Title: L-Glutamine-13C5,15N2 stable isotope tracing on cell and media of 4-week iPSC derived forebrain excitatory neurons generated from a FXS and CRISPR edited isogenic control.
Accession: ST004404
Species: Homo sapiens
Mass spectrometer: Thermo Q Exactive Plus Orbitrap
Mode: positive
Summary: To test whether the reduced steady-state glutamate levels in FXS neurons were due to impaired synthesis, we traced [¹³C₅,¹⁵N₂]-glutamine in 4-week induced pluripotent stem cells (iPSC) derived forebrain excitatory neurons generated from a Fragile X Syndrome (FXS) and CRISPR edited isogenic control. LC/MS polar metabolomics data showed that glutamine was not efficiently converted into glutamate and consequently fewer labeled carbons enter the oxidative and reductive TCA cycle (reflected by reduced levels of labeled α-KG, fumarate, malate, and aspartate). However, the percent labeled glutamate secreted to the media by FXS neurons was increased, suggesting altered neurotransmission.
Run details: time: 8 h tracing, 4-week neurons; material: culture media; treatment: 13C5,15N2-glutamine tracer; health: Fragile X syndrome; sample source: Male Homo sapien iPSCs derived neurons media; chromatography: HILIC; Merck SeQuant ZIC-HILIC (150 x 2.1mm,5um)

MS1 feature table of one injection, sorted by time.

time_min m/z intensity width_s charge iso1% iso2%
3.26 550.628 8.1e4 111 - - -
3.26 186.222 6.0e4 59 - - -
3.26 269.100 4.3e4 9 - - -
3.26 189.123 4.3e4 9 - - -
3.26 104.037 3.9e4 10 - - -
3.28 112.076 2.3e5 38 - - -
3.28 170.093 1.2e5 75 - - -
3.28 909.258 1.0e5 69 - - -
3.28 982.276 7.6e4 87 - - -
3.28 365.207 6.8e4 100 - - -
3.28 284.961 6.8e4 108 - - -
3.28 343.307 6.1e4 59 - - -
3.28 198.124 4.9e4 51 - - -
3.28 156.150 4.6e4 39 - - -
3.28 215.158 4.3e4 17 - - -
3.28 154.990 3.9e4 16 - - -
3.28 168.102 3.8e4 12 - - -
3.31 176.038 8.5e4 48 - - -
3.31 228.146 7.5e4 55 - - -
3.31 131.090 7.3e4 32 - - -
3.31 222.149 5.4e4 43 - - -
3.31 531.408 5.1e4 33 - - -
3.33 170.129 4.1e4 15 - - -
3.33 192.138 3.9e4 13 - - -
3.33 702.214 3.7e4 9 - - -
3.33 252.159 3.1e4 7 - - -
3.35 263.096 5.1e5 26 1 14 -
3.35 168.096 1.6e5 25 - - -
3.35 188.093 9.6e4 164 - - -
3.35 236.165 5.6e4 46 - - -
3.35 532.440 4.7e4 28 - - -
3.35 182.118 4.2e4 16 - - -
3.38 208.133 9.4e4 56 - - -
3.38 152.107 5.6e4 124 - - -
3.38 239.128 4.5e4 14 - - -
3.38 429.279 3.7e4 17 - - -
3.40 234.918 7.8e4 63 - - -
3.40 286.238 4.1e4 17 - - -
3.40 133.101 3.2e4 14 - - -
3.43 148.097 6.2e5 26 - - -
